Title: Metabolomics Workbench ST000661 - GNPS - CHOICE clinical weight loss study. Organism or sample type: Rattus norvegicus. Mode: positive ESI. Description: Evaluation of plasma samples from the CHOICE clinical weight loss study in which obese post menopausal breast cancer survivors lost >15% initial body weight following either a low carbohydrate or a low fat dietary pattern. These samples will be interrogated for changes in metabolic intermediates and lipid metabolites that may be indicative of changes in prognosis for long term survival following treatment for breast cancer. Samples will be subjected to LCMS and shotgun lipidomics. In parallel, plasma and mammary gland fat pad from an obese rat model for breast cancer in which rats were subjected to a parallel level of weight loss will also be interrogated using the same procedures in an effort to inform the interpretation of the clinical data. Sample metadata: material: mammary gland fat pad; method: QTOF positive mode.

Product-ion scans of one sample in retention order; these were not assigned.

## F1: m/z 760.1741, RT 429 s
86.0997(2)
125.0005(5)
184.0739(100)
185.0784(1)
618.5591(2)
741.6318(4)
757.2087(1)

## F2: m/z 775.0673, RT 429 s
124.9998(14)
184.0737(100)
185.0785(17)
186.0746(5)
264.2711(10)
265.2683(6)
313.2823(10)
339.2974(9)
576.5682(15)
578.5643(5)
631.5566(25)
756.5931(7)
756.6337(29)
772.6179(16)

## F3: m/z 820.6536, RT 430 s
184.0735(100)
489.3600(3)
491.4098(11)
505.3897(8)
575.4984(5)
599.5074(8)
613.4822(14)
634.5858(6)
635.5884(26)
661.5042(8)
679.5634(89)
762.5994(93)
785.6249(16)
802.6583(8)

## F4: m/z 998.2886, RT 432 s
223.0630(2)
266.9990(5)
281.0511(12)
297.0821(2)
341.0175(15)
355.0703(37)
371.1007(34)
415.0351(3)
429.0872(27)
445.1198(20)
503.1058(12)
519.1373(4)
963.2470(17)
998.2870(100)

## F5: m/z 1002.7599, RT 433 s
281.0503(7)
307.2995(5)
341.0192(8)
355.0677(13)
356.0722(5)
357.0670(8)
371.1013(8)
373.0999(9)
447.1194(5)
611.5360(45)
734.5480(11)
967.2408(9)
984.7549(6)
1002.7641(100)

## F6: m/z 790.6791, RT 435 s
86.0989(2)
125.0007(4)
184.0740(100)
185.0766(41)
186.0780(17)
601.5175(5)
605.5500(5)
788.1116(9)

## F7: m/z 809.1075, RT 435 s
124.9982(15)
184.0747(100)
184.1007(5)
628.6125(25)
773.6240(9)
792.5814(19)
806.0731(38)

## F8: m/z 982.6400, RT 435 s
184.0736(11)
625.5308(2)
786.1161(1)
788.6158(100)
982.6503(20)

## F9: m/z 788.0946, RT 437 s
86.0981(1)
125.0015(3)
166.0617(1)
183.9914(1)
184.0746(100)
185.0781(14)
186.0782(4)
603.5248(1)
769.6454(2)
769.6600(1)
785.1423(2)
785.2016(1)
786.0834(2)

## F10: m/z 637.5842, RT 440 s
263.2399(2)
336.2633(2)
337.2726(9)
338.2771(20)
339.2807(26)
340.2860(13)
341.2978(3)
342.3022(2)
600.5066(5)
601.5121(5)
602.5126(100)
619.5252(3)
619.5872(4)
620.5231(52)

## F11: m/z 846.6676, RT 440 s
184.0741(20)
389.3061(7)
529.3941(11)
531.4034(11)
547.3992(12)
549.4094(5)
601.5151(20)
661.6028(27)
705.5776(6)
705.6035(5)
788.6157(100)
811.6444(19)
828.6739(57)
829.6216(5)

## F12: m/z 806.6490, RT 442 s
184.0736(100)
185.0756(12)
264.2691(8)
416.3244(8)
507.3671(14)
509.3855(12)
601.5192(9)
626.5854(30)
644.6004(9)
655.5640(60)
665.5795(30)
771.6083(18)
788.6334(9)
789.6223(7)

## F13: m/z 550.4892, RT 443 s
81.0727(1)
95.0874(1)
211.2057(1)
252.2691(1)
253.2716(1)
264.2693(10)
265.2721(14)
266.2751(7)
282.2792(1)
283.2828(2)
284.2869(1)
532.5350(2)
548.7566(1)
550.4915(100)

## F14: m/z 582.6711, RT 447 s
59.0632(6)
95.0868(4)
263.2382(13)
285.2436(50)
311.2557(4)
313.2756(20)
314.2773(23)
314.3024(8)
337.2749(58)
339.2849(4)
547.4724(100)
549.4896(5)
564.5435(32)
564.5604(16)

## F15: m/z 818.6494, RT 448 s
293.2120(8)
489.3946(6)
491.4093(15)
519.3668(6)
521.3832(16)
601.5178(5)
629.4775(28)
633.5823(97)
656.6180(7)
767.6166(6)
783.6149(9)
800.6437(7)
801.6251(6)
818.6428(100)

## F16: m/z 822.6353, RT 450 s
184.0741(20)
341.3052(2)
395.3529(3)
493.4261(1)
554.3627(1)
601.5182(1)
615.4988(1)
639.5897(2)
663.5204(1)
681.5820(74)
763.5802(5)
787.6436(1)
820.0050(1)
822.6307(100)

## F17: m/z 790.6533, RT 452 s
125.0011(2)
184.0733(65)
185.0775(12)
186.0772(5)
262.2529(9)
264.2683(12)
517.3450(2)
575.5002(8)
601.5156(5)
605.5493(100)
610.5912(10)
612.6105(3)
628.6021(3)
788.1231(3)

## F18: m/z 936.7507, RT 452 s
467.3732(25)
489.3567(10)
507.4037(15)
529.3885(12)
545.3829(13)
573.4868(22)
589.4827(20)
611.4665(14)
767.6177(21)
783.6136(10)
849.6957(11)
851.7114(33)
867.7070(33)
936.7488(100)

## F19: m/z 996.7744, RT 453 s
313.2787(1)
467.3754(1)
495.4015(4)
505.3512(2)
573.4861(1)
575.5059(2)
603.5368(1)
617.5068(2)
764.5527(2)
778.5578(2)
802.6342(10)
851.7116(3)
978.7637(2)
996.7628(100)

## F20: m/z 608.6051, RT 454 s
264.2719(20)
313.2756(17)
327.0797(11)
337.2729(21)
383.1474(15)
384.1433(11)
439.2063(24)
440.2084(36)
495.2653(35)
496.2692(100)
552.3269(93)
573.4854(14)
575.5042(30)
590.5823(34)

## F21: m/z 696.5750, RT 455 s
313.2737(7)
337.2751(11)
381.2989(13)
399.3121(7)
422.2988(7)
423.3153(24)
425.3310(7)
549.4905(20)
563.5001(6)
575.5045(100)
576.5060(8)
577.5085(34)
581.5416(7)
696.5722(95)

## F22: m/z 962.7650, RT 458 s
489.3579(6)
493.3898(16)
505.3527(5)
533.4210(5)
545.3807(6)
599.5025(12)
611.4683(6)
615.4983(13)
793.6338(9)
875.7099(5)
877.7283(17)
893.7235(20)
926.7432(5)
962.7656(100)

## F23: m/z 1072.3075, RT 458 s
221.0841(3)
266.9987(5)
281.0516(11)
341.0181(13)
355.0709(39)
371.1021(33)
415.0371(3)
429.0891(25)
445.1209(24)
503.1081(10)
519.1392(5)
577.1242(3)
1037.2719(21)
1072.3069(100)

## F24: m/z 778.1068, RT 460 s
184.0730(5)
247.2502(7)
265.2371(5)
265.2549(7)
294.3172(30)
307.3024(11)
308.2881(5)
338.2426(4)
339.2902(100)
392.2943(44)
448.3273(7)
466.3465(5)
589.5612(6)
778.1057(7)

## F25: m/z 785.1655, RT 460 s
264.2681(29)
265.2711(35)
294.3134(15)
389.3045(100)
392.2887(12)
592.6105(18)
602.5911(11)
603.6067(21)
604.6023(73)
606.6168(10)
621.6129(10)
622.6061(21)
642.5983(27)
643.5927(26)

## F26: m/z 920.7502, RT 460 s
467.3723(5)
489.3606(7)
573.4854(5)
591.4920(7)
629.4745(7)
727.5841(6)
767.6144(7)
785.6345(7)
849.6907(5)
851.7103(11)
867.7113(12)
885.7130(12)
902.7360(5)
920.7449(100)

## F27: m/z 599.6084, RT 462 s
95.0874(1)
299.2586(22)
300.2628(19)
311.2624(2)
313.2762(8)
314.2787(9)
325.2754(7)
326.2774(7)
328.2957(2)
339.2904(18)
340.2936(28)
563.5117(2)
564.5075(100)
582.5185(7)

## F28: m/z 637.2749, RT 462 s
81.0723(2)
121.1026(1)
245.2278(2)
263.2372(4)
264.2683(2)
265.2527(2)
337.2748(54)
338.2791(16)
339.2909(57)
340.2942(16)
601.5193(100)
602.5226(56)
619.5297(20)
620.5323(12)

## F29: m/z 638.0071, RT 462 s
81.0732(1)
95.0873(1)
263.2370(2)
264.2397(2)
265.2523(1)
337.2748(23)
338.2783(27)
339.2903(27)
340.2942(30)
528.4851(1)
600.6160(1)
601.5176(2)
602.5225(100)
620.5329(19)

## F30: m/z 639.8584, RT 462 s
264.2686(7)
265.2728(5)
337.2740(5)
338.2779(14)
339.2832(21)
340.2906(23)
341.2961(18)
342.2990(9)
602.5221(6)
603.5293(3)
603.5896(9)
604.5288(100)
621.6001(25)
622.5380(18)

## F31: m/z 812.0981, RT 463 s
184.0742(60)
252.2721(28)
264.2692(100)
282.2816(13)
529.3959(18)
590.5932(13)
602.5854(34)
604.5995(18)
628.5848(20)
641.5908(14)
649.6278(12)
752.5737(23)
776.6463(18)
793.6375(17)

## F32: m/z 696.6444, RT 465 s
311.2936(39)
397.2963(12)
422.2921(2)
423.3110(14)
423.3367(3)
425.3239(2)
437.3283(3)
563.5091(15)
577.5187(28)
577.5593(2)
581.5477(10)
660.6155(2)
694.3439(3)
696.6474(100)

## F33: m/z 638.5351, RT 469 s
337.2734(5)
338.2769(13)
339.2867(17)
340.2948(15)
341.2706(18)
341.2961(11)
379.2848(16)
407.3176(6)
533.4595(4)
547.4739(4)
561.4874(13)
603.5248(100)
621.5381(18)
638.5399(75)

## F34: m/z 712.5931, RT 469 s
337.2735(15)
339.2901(8)
389.3068(4)
413.3043(6)
415.3229(6)
439.3427(25)
467.3759(14)
523.4709(18)
537.4979(4)
551.4965(5)
577.5303(4)
677.5466(9)
695.5622(30)
712.5951(100)

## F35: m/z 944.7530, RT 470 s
277.2169(10)
599.5026(8)
601.5205(5)
611.4662(13)
615.4982(34)
627.4604(17)
629.4783(5)
645.4721(4)
875.7099(4)
891.7073(8)
893.7227(28)
909.7168(26)
927.7230(7)
944.7476(100)

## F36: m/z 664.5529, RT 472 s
313.2743(8)
314.2778(13)
315.2766(8)
367.2848(22)
379.2849(15)
390.3057(9)
391.3119(6)
407.3160(16)
559.4719(15)
587.4988(9)
629.5402(27)
646.6093(8)
647.5458(42)
664.5602(100)

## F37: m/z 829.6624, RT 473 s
125.0006(6)
184.0740(100)
185.0755(18)
186.0773(6)
293.2117(13)
519.4414(28)
547.3990(8)
549.4160(33)
629.4782(63)
648.6283(13)
649.6309(54)
666.6398(17)
667.6419(83)
811.6545(33)

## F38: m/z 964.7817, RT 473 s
491.3720(3)
493.3871(10)
507.3676(3)
601.5194(8)
613.4825(4)
615.4964(4)
617.5141(5)
771.6201(2)
795.6480(2)
877.7271(3)
879.7422(12)
895.7376(10)
946.7662(5)
964.7770(100)

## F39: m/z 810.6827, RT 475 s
184.0730(32)
262.2537(4)
264.2681(30)
282.2809(3)
530.3882(3)
577.5162(2)
600.6083(2)
612.6076(14)
614.6229(2)
630.6179(43)
648.6313(7)
751.5234(2)
792.6713(100)
810.6756(33)

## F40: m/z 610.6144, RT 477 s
123.1180(3)
245.2310(3)
252.2713(5)
263.2408(6)
264.2695(33)
282.2771(6)
311.2579(3)
313.2745(62)
331.2860(3)
337.2751(55)
339.2894(8)
575.5046(100)
577.5253(11)
593.5110(9)

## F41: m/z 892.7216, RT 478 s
184.0742(79)
277.2172(10)
489.3585(23)
547.4718(89)
559.4380(11)
561.4541(31)
587.4691(19)
613.4818(46)
629.4800(13)
717.5662(100)
823.6796(10)
841.6937(44)
857.6932(17)
874.7062(11)

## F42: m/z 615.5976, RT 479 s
313.2747(5)
314.2777(12)
315.2797(13)
316.2847(5)
339.2876(4)
340.2926(10)
341.2953(14)
342.2975(8)
356.2864(2)
538.4910(2)
578.5212(6)
579.5297(4)
580.5290(100)
598.5397(4)

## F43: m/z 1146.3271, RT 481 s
221.0845(5)
266.9995(7)
281.0519(17)
341.0187(17)
355.0706(46)
371.1018(50)
429.0892(46)
445.1207(43)
503.1076(20)
519.1387(11)
577.1255(5)
1095.2566(5)
1111.2882(47)
1146.3254(100)

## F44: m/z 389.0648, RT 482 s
116.9692(40)
134.9796(5)
152.9904(3)
195.0369(100)
329.0080(2)
371.0558(18)
389.0654(4)

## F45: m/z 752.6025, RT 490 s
361.2742(28)
389.3080(16)
392.3003(13)
453.3203(32)
453.3555(46)
479.3322(24)
479.3675(72)
493.3886(44)
507.4038(14)
535.4383(16)
563.5020(27)
577.5175(100)
611.5289(14)
735.6045(20)

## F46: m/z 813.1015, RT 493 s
252.2686(6)
253.2728(6)
264.2687(51)
265.2723(47)
266.2771(14)
619.6204(4)
620.6261(14)
630.6193(12)
631.6202(31)
632.6246(100)
633.6354(5)
634.6396(18)
649.6274(9)
650.6381(34)

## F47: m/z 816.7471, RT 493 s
86.0989(3)
125.0007(8)
166.0626(1)
184.0741(100)
184.7747(1)
184.8558(5)
184.9701(2)
185.0760(35)
517.3885(7)
519.4039(6)
601.5182(3)
798.6926(17)
799.6418(2)
814.1154(11)

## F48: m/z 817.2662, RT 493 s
86.0991(2)
125.0007(5)
184.0739(100)
185.0768(16)
517.3897(2)
519.4001(1)
798.6926(4)
814.1153(2)

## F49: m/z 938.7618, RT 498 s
275.2035(2)
467.3720(2)
491.3745(2)
493.3885(2)
517.3879(2)
575.5020(2)
577.5191(16)
587.4704(3)
613.4827(3)
853.7275(2)
869.7211(13)
887.7297(2)
920.7450(5)
938.7603(100)

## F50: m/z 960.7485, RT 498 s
337.2753(2)
491.3740(11)
503.3729(2)
531.4053(2)
533.4184(2)
537.3803(3)
551.3924(3)
575.5038(20)
599.5032(12)
601.5186(7)
653.4781(2)
891.7067(3)
909.7153(3)
960.7503(100)

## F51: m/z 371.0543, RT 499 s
73.0494(15)
116.9692(11)
195.0361(17)
207.0327(3)
248.9874(4)
250.9675(17)
265.0189(7)
266.9990(91)
281.0511(15)
285.0078(5)
329.0089(6)
339.0423(3)
355.0695(100)
371.0554(15)

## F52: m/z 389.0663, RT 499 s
116.9689(34)
134.9795(5)
152.9897(2)
195.0359(100)
329.0069(1)
371.0532(15)
389.0655(6)

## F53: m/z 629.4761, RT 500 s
239.2366(5)
240.2404(3)
293.2114(23)
328.2588(3)
355.2849(84)
356.2883(100)
383.3144(34)
384.3195(51)
412.3494(3)
523.4685(17)
524.4753(92)
551.5001(3)
552.5062(29)
629.4748(65)

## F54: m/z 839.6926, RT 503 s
184.0736(1)
547.4737(1)
557.4163(2)
559.4370(2)
611.4653(2)
613.4819(1)
634.6492(1)
654.5563(1)
656.6281(11)
780.6218(24)
821.6672(3)
834.6837(3)
837.0391(1)
839.6931(100)

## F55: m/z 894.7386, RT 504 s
184.0733(88)
277.2161(9)
465.3580(8)
493.3905(10)
549.4879(100)
561.4491(24)
587.4663(32)
589.4828(22)
603.4595(9)
614.4839(9)
615.4969(36)
719.5812(29)
843.7060(36)
876.7108(17)

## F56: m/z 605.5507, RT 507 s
81.0726(1)
95.0878(1)
109.1028(1)
252.2697(2)
253.2728(1)
264.2697(20)
265.2723(18)
267.2692(2)
282.2798(3)
283.2832(2)
575.5960(2)
587.5946(6)
603.6370(3)
605.5537(100)

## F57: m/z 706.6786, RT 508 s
59.0650(23)
383.3168(16)
384.3185(25)
409.3301(100)
435.3460(34)
463.3790(52)
489.3959(18)
491.4101(55)
517.4245(52)
519.4397(27)
545.4548(50)
573.4880(28)
689.5696(20)
706.6770(80)

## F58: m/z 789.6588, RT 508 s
184.0741(9)
259.2061(2)
277.2173(11)
449.3263(2)
495.4409(43)
505.3879(6)
533.4199(32)
561.4520(15)
589.4819(36)
604.5401(4)
617.5135(6)
665.5345(2)
771.6505(13)
789.6559(100)

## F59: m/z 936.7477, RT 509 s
313.2750(3)
467.3748(9)
479.3738(7)
491.3749(10)
493.3889(4)
503.3741(12)
505.3900(3)
517.3902(4)
529.3864(2)
537.3787(2)
551.5041(4)
575.5045(29)
933.7776(2)
936.7491(100)

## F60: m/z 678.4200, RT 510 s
184.0740(17)
379.2816(28)
383.3138(37)
407.3056(28)
407.3269(25)
409.3393(25)
495.4432(14)
575.4963(49)
601.5045(23)
601.5308(54)
618.1763(100)
660.6184(32)
670.6164(98)
678.4263(16)

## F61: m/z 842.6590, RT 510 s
116.9675(10)
184.0733(17)
195.0358(100)
277.2163(9)
547.4646(13)
548.4747(22)
560.4377(11)
587.4722(8)
588.4677(21)
613.4827(10)
614.4901(28)
616.5041(15)
742.6022(16)
824.6859(56)

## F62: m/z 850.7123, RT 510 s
277.2164(13)
521.4559(80)
523.4700(15)
533.4186(29)
577.4456(27)
587.4648(13)
599.5016(14)
605.4765(29)
615.4973(39)
797.6631(15)
799.6788(41)
815.6743(36)
832.6995(14)
850.7087(100)

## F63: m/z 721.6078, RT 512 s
59.0643(18)
59.0894(2)
184.0754(12)
429.2986(3)
439.3444(7)
493.3904(5)
507.4060(3)
549.5079(5)
580.5391(15)
605.5468(3)
661.5134(10)
685.5374(6)
703.6772(2)
721.6065(100)

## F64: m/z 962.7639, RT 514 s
339.2899(4)
491.3726(13)
493.3882(13)
503.3729(8)
505.3885(6)
517.3882(3)
537.3766(3)
539.3930(3)
551.3931(3)
553.4094(3)
577.5177(14)
601.5187(31)
893.7236(3)
962.7639(100)

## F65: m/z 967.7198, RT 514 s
601.5193(2)
795.6089(19)
807.6089(23)
821.6255(9)
823.6017(1)
837.6195(1)
841.6170(5)
849.6592(1)
855.6315(17)
863.6705(2)
879.6331(5)
907.6981(1)
949.7099(2)
967.7201(100)

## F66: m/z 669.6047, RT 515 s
369.3011(41)
370.3053(49)
381.3026(15)
382.3036(20)
384.3194(10)
395.3157(14)
396.3224(18)
409.3326(37)
410.3365(58)
563.5082(18)
564.5052(100)
592.5414(17)
634.5822(9)
651.6469(17)

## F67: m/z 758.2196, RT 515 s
184.0746(6)
281.0539(24)
313.2791(6)
341.0146(9)
341.0318(3)
355.0701(8)
415.0388(12)
429.0933(13)
435.3521(7)
503.1022(16)
503.1280(5)
739.5614(5)
740.6193(6)
758.2219(100)

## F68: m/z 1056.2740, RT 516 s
223.0638(1)
267.0007(3)
281.0523(6)
297.0833(2)
341.0186(8)
355.0710(23)
371.1022(23)
415.0360(1)
429.0895(12)
445.1208(15)
503.1075(3)
519.1403(4)
593.1544(1)
1056.2748(100)

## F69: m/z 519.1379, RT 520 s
147.0666(21)
207.0374(6)
221.0862(10)
281.0510(100)
281.0670(15)
299.0624(10)
326.9639(27)
341.0153(14)
344.9808(4)
355.0659(6)
359.0334(5)
415.0350(22)
503.1116(43)
519.1389(56)

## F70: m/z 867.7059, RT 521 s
277.2162(2)
539.4491(1)
557.4555(1)
573.4860(9)
587.4650(8)
589.4811(2)
595.4725(1)
611.4658(4)
613.4804(16)
727.5850(2)
753.6023(1)
767.6132(3)
849.6952(18)
867.7051(100)

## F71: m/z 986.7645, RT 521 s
313.2752(1)
337.2749(2)
517.3910(1)
527.3700(1)
529.3886(2)
541.3866(2)
553.3873(2)
575.5034(22)
577.5198(2)
601.5182(10)
655.4937(1)
809.6329(1)
907.6959(2)
986.7677(100)

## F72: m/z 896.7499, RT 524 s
467.3728(6)
505.3908(2)
506.4000(2)
551.5040(16)
589.4819(13)
602.5181(2)
605.4779(3)
614.4835(4)
615.4929(4)
616.4949(4)
721.5980(3)
845.7231(4)
878.7260(9)
896.7447(100)

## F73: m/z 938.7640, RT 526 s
313.2749(3)
339.2905(2)
467.3732(13)
479.3730(7)
493.3896(16)
505.3892(12)
513.3775(4)
519.4034(3)
527.3933(3)
539.3944(5)
553.4081(3)
577.5187(36)
935.7766(3)
938.7625(100)

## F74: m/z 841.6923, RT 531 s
151.1119(2)
179.1438(2)
259.2055(1)
277.2166(27)
351.2537(2)
547.4721(49)
549.4887(1)
559.4348(5)
561.4510(47)
585.4491(2)
587.4656(6)
613.4816(78)
615.4971(4)
841.6913(100)

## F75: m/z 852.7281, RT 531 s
261.2220(7)
277.2167(12)
523.4727(73)
545.4570(14)
561.4506(42)
573.4873(14)
589.4816(41)
617.5147(4)
783.6841(5)
799.6816(9)
801.6960(22)
817.6907(19)
834.7150(11)
852.7228(100)

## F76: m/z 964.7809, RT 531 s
339.2892(3)
491.3731(3)
493.3891(18)
495.4038(3)
503.3712(3)
505.3892(5)
507.4044(2)
519.4017(2)
539.3939(5)
553.4100(4)
577.5199(4)
579.5328(3)
603.5340(29)
964.7790(100)

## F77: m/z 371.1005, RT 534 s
73.0505(17)
116.9696(47)
195.0367(85)
250.9680(22)
265.0231(7)
267.0006(82)
268.9516(7)
281.0533(18)
285.0107(8)
310.9971(14)
329.0081(20)
353.0497(10)
355.0710(100)
371.1012(34)

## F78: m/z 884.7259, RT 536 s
277.2171(9)
573.4874(19)
575.5021(5)
585.4507(4)
587.4666(29)
599.5028(6)
601.5186(4)
604.4649(3)
611.4654(6)
613.4814(33)
628.4643(6)
866.6856(3)
867.7067(55)
884.7192(100)

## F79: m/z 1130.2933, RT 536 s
223.0654(1)
267.0007(3)
281.0524(5)
297.0834(1)
341.0188(7)
355.0720(21)
359.0303(1)
371.1024(21)
415.0376(1)
429.0895(12)
445.1199(15)
503.1030(2)
519.1375(3)
1130.2943(100)

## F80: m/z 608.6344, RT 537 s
240.2697(12)
268.3004(26)
268.3309(5)
278.2194(5)
293.2088(9)
294.2128(11)
295.2187(8)
296.2257(8)
314.2784(8)
340.3586(18)
590.4785(18)
590.6252(45)
591.5848(5)
608.6309(100)

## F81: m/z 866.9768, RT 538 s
261.2227(13)
277.2162(19)
537.4877(100)
559.4729(24)
573.4896(19)
575.4681(62)
589.4828(57)
603.5007(10)
686.6808(7)
797.7018(7)
813.6946(12)
815.7109(33)
831.7101(44)
848.7336(17)

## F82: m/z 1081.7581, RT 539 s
116.9702(6)
134.9806(1)
195.0365(83)
941.6351(1)
1047.7469(1)
1063.7590(13)
1078.2769(1)
1081.7589(100)

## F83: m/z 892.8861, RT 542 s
277.2167(15)
559.4703(15)
563.5032(100)
575.4687(46)
589.4803(15)
599.5018(21)
601.4839(21)
605.4772(14)
615.4977(52)
619.4984(16)
839.7115(18)
841.7269(53)
857.7281(64)
874.7491(19)

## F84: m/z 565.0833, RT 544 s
116.9707(5)
161.0318(1)
195.0371(30)
252.9567(1)
268.9527(4)
295.0008(2)
310.9951(7)
329.0079(17)
353.0481(4)
369.8898(1)
371.0555(100)
565.0825(7)

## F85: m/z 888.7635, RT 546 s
573.4869(8)
575.5023(43)
577.5132(7)
589.4789(14)
590.4838(9)
591.4944(30)
597.4868(6)
601.5169(12)
615.4971(38)
617.5104(8)
853.7274(42)
870.7198(8)
871.7306(23)
888.7588(100)

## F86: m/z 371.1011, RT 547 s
73.0503(17)
116.9698(29)
195.0365(53)
248.9896(5)
250.9690(14)
265.0192(6)
267.0001(79)
268.9518(5)
281.0535(16)
285.0137(6)
310.9960(6)
329.0080(13)
355.0713(100)
371.1014(38)

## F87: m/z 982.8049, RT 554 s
601.5190(19)
603.5384(3)
615.4966(2)
649.5168(6)
651.5333(4)
653.5496(3)
665.5120(8)
667.5307(4)
929.7559(6)
931.7723(20)
947.7650(16)
964.7900(6)
965.7692(2)
982.8038(100)

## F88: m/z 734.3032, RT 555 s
184.0753(100)
435.3560(21)
551.5140(82)

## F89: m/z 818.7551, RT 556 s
184.0746(24)
493.3883(32)
494.3899(41)
538.5212(42)
547.4703(8)
562.4569(13)
562.5154(8)
603.5326(10)
604.5347(17)
633.5833(32)
800.5817(19)
800.6658(11)
800.7473(37)
818.7576(100)

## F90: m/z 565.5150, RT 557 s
95.0882(2)
116.9715(3)
195.0379(27)
235.2092(3)
239.2366(3)
253.2527(3)
268.9552(2)
281.0479(3)
283.0619(3)
310.9923(5)
329.0088(12)
371.0554(61)
505.1050(6)
565.5148(100)

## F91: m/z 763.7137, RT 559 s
463.3791(31)
464.3830(48)
465.3952(69)
466.3986(100)
489.3949(45)
490.3987(81)
492.4142(29)
518.4292(16)
574.4912(46)
575.5040(28)
576.5070(89)
601.5184(17)
602.5232(70)
746.6372(28)
